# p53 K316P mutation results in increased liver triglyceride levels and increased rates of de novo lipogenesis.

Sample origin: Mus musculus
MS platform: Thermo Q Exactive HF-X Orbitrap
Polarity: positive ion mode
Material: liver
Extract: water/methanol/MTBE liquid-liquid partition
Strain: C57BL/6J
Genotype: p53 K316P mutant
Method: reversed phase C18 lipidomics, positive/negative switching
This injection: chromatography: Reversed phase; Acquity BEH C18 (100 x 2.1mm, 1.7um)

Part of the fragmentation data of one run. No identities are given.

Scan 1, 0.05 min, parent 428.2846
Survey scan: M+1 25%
++++ (> 70 %): m/z 428.2846
+ (≤ 10 %): m/z 372.2233, 60.9799, 56.9294

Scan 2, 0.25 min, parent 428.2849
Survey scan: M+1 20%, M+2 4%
++++ (> 70 %): m/z 428.2848
+ (≤ 10 %): m/z 372.2215, 60.9789, 302.1548, 180.2182, 204.1611, 149.9060

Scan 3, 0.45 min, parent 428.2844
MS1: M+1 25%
++++ (> 70 %): m/z 428.2844
+ (≤ 10 %): m/z 372.2218, 302.2068, 60.9784, 377.3861, 130.0349, 135.1673

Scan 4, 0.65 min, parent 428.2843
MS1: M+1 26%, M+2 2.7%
++++ (> 70 %): m/z 428.2845
+ (≤ 10 %): m/z 372.2228, 60.9808, 417.2727, 146.1529

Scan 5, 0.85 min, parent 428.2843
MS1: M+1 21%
++++ (> 70 %): m/z 428.2841
+ (≤ 10 %): m/z 372.2214, 60.9806, 301.9517, 79.9430

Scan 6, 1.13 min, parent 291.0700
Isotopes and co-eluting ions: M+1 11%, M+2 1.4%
++++ (> 70 %): m/z 159.0278
+ (≤ 10 %): m/z 291.0701

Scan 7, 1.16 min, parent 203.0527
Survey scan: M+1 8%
++++ (> 70 %): m/z 203.0527
+ (≤ 10 %): m/z 86.0970, 87.9775, 142.9836, 105.0039, 143.0313, 116.0705, 185.0965, 72.0810, 157.1014, 95.9803

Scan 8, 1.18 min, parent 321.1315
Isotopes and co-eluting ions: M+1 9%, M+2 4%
++++ (> 70 %): m/z 321.1315
+ (≤ 10 %): m/z 119.9255, 304.1908, 219.0834, 303.2061, 219.1035, 91.0549, 117.1255, 163.1463, 142.1440

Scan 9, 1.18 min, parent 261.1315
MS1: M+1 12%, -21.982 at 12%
++++ (> 70 %): m/z 261.1308
+ (≤ 10 %): m/z 85.0290, 86.0322, 215.1405, 202.1164

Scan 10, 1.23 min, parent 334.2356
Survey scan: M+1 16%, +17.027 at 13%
++++ (> 70 %): m/z 334.2352
+ (≤ 10 %): m/z 216.6979

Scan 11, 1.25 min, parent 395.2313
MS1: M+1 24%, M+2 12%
++++ (> 70 %): m/z 395.2314
++ (10–30 %): m/z 215.1619
+ (≤ 10 %): m/z 334.2266, 66.0131

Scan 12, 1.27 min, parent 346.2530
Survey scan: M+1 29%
++++ (> 70 %): m/z 346.2525
++ (10–30 %): m/z 264.1747
+ (≤ 10 %): m/z 200.1435, 118.0654, 179.1434

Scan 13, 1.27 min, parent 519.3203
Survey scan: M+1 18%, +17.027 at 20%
++++ (> 70 %): m/z 519.3188
+ (≤ 10 %): m/z 318.2394, 332.2154, 224.1242, 226.0822, 210.1085, 347.6648, 424.0840, 102.8523

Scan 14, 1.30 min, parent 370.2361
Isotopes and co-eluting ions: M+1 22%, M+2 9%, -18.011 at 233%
++++ (> 70 %): m/z 334.2343
+++ (30–70 %): m/z 324.3274
++ (10–30 %): m/z 293.0208, 202.7683, 71.0059

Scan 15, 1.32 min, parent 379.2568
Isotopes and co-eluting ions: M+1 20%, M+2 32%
++++ (> 70 %): m/z 379.2574
+ (≤ 10 %): m/z 334.2351, 361.2460, 215.2631, 215.2376, 302.1658, 316.2255

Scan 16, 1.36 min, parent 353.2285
++++ (> 70 %): m/z 194.1156, 195.1187, 335.2370
+++ (30–70 %): m/z 227.1196, 225.1291

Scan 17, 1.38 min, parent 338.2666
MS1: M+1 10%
++++ (> 70 %): m/z 338.2659
+ (≤ 10 %): m/z 217.8498, 217.8734, 292.2237, 83.0859

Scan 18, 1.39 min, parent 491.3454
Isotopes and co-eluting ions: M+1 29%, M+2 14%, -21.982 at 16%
++++ (> 70 %): m/z 491.3441
+++ (30–70 %): m/z 318.2410
++ (10–30 %): m/z 196.0944
+ (≤ 10 %): m/z 290.2078, 377.2776, 194.1156, 304.2247, 349.2470, 302.1675, 363.2648, 210.1098, 240.1211, 224.1262, 194.1346, 207.9524, 293.0202, 164.0095, 191.7937

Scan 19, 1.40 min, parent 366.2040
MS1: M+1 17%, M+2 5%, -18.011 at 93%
++++ (> 70 %): m/z 280.1519
+++ (30–70 %): m/z 348.2154, 210.1105
++ (10–30 %): m/z 194.1152, 266.1374, 222.1097
+ (≤ 10 %): m/z 236.1042, 208.0935, 131.1765, 276.1103

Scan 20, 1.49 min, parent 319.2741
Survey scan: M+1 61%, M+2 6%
++++ (> 70 %): m/z 319.2742
+ (≤ 10 %): m/z 215.5138, 81.0701, 302.1825

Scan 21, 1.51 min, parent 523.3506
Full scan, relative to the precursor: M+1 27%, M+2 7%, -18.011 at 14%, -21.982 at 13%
++++ (> 70 %): m/z 336.2515, 210.1099
+++ (30–70 %): m/z 226.1051, 320.2557
++ (10–30 %): m/z 318.2417, 171.0380, 302.1699, 226.1438
+ (≤ 10 %): m/z 305.9959, 220.1802, 180.1007, 187.2110, 106.0809

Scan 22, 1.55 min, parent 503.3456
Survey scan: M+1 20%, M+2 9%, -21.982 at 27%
++++ (> 70 %): m/z 503.3420
++ (10–30 %): m/z 316.2248, 210.1103
+ (≤ 10 %): m/z 88.1126, 216.9211, 224.0894, 252.1186, 89.1155, 438.8790, 133.0853, 203.7868, 496.0088, 119.0847, 208.1509, 361.0802, 363.8889, 180.0987, 379.1413, 242.0806, 164.1032

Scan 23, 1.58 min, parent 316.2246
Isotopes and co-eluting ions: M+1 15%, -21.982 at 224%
++++ (> 70 %): m/z 316.2235
+ (≤ 10 %): m/z 97.1010, 95.0858, 69.0705, 263.2369, 81.0700, 245.2252, 71.0859, 107.0857, 147.1166, 123.1167, 83.0858, 288.2502, 109.1007, 85.0286

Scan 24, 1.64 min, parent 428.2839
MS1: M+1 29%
++++ (> 70 %): m/z 428.2845
+ (≤ 10 %): m/z 215.3313, 372.2227, 215.3574, 60.8461

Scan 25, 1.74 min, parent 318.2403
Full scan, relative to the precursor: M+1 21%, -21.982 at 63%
++++ (> 70 %): m/z 318.2401
+ (≤ 10 %): m/z 215.6790

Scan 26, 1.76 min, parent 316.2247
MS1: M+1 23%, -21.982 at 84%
++++ (> 70 %): m/z 316.2246
+ (≤ 10 %): m/z 245.2270

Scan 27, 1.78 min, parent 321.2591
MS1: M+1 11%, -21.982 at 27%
++++ (> 70 %): m/z 321.2579
+ (≤ 10 %): m/z 280.2631, 209.1497, 164.1252

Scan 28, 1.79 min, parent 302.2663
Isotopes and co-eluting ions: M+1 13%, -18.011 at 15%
++++ (> 70 %): m/z 302.2670
+ (≤ 10 %): m/z 284.2561, 217.1428, 285.2213

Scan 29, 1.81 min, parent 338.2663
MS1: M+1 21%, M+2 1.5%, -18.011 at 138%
++++ (> 70 %): m/z 338.2663
+ (≤ 10 %): m/z 216.6914

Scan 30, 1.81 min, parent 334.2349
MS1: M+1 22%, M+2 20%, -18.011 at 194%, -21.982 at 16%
++++ (> 70 %): m/z 334.2352
+ (≤ 10 %): m/z 60.9818

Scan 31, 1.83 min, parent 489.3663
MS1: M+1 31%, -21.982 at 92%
++++ (> 70 %): m/z 489.3675
+ (≤ 10 %): m/z 210.1105, 220.1310, 471.3543, 150.0891, 318.2413, 194.1156, 302.2682, 191.1158, 306.2402, 187.1095

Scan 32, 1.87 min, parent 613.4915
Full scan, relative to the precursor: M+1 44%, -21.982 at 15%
++++ (> 70 %): m/z 318.2406
++ (10–30 %): m/z 613.4851, 60.0286
+ (≤ 10 %): m/z 304.0208, 555.1652, 119.0266, 104.0593, 478.2800, 95.0870

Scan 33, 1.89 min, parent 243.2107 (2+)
++++ (> 70 %): m/z 243.2110
++ (10–30 %): m/z 173.1327
+ (≤ 10 %): m/z 159.1171, 145.1013, 131.0858, 187.1486, 187.2255, 161.1324, 143.1627, 142.1591, 214.8273, 147.1170, 201.1645, 133.1016, 121.1015, 95.0861, 119.0859, 186.2218, 185.2096, 81.0705, 135.1166, 117.0702, 105.0705, 175.1486, 67.0548, 109.1016, 91.0548

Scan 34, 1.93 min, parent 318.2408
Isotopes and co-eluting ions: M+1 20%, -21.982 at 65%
++++ (> 70 %): m/z 318.2409
+ (≤ 10 %): m/z 215.4726

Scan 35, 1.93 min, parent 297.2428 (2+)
++++ (> 70 %): m/z 280.2358
+++ (30–70 %): m/z 127.1120, 57.0707, 128.1155, 95.0860, 81.0706
++ (10–30 %): m/z 109.1016, 67.0550, 262.2262, 170.1263, 96.0893, 135.1171, 169.1223, 110.1048, 136.1205, 58.0740, 71.0863, 121.1015, 141.1274, 123.1175, 215.4171, 142.1311, 82.0739, 124.1207
+ (≤ 10 %): m/z 252.2406, 234.2298, 69.0706, 83.0861, 154.1309, 122.1049, 113.0965, 68.0583, 153.1278, 244.2138, 120.0893, 93.0704

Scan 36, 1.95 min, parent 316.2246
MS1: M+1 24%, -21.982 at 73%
++++ (> 70 %): m/z 316.2248
+ (≤ 10 %): m/z 214.9986

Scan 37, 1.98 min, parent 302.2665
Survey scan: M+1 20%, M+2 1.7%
++++ (> 70 %): m/z 302.2667
+ (≤ 10 %): m/z 216.9010

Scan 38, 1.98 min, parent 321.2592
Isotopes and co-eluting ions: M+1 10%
++++ (> 70 %): m/z 321.2590
+ (≤ 10 %): m/z 280.2627, 217.8653, 229.9992, 95.0863

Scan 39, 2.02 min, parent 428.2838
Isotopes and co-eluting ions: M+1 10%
++++ (> 70 %): m/z 428.2845
+ (≤ 10 %): m/z 372.2228, 325.3311, 153.0824, 110.0412

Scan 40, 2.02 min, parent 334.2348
++++ (> 70 %): m/z 334.2372
+ (≤ 10 %): m/z 317.2546, 216.1924, 137.0594
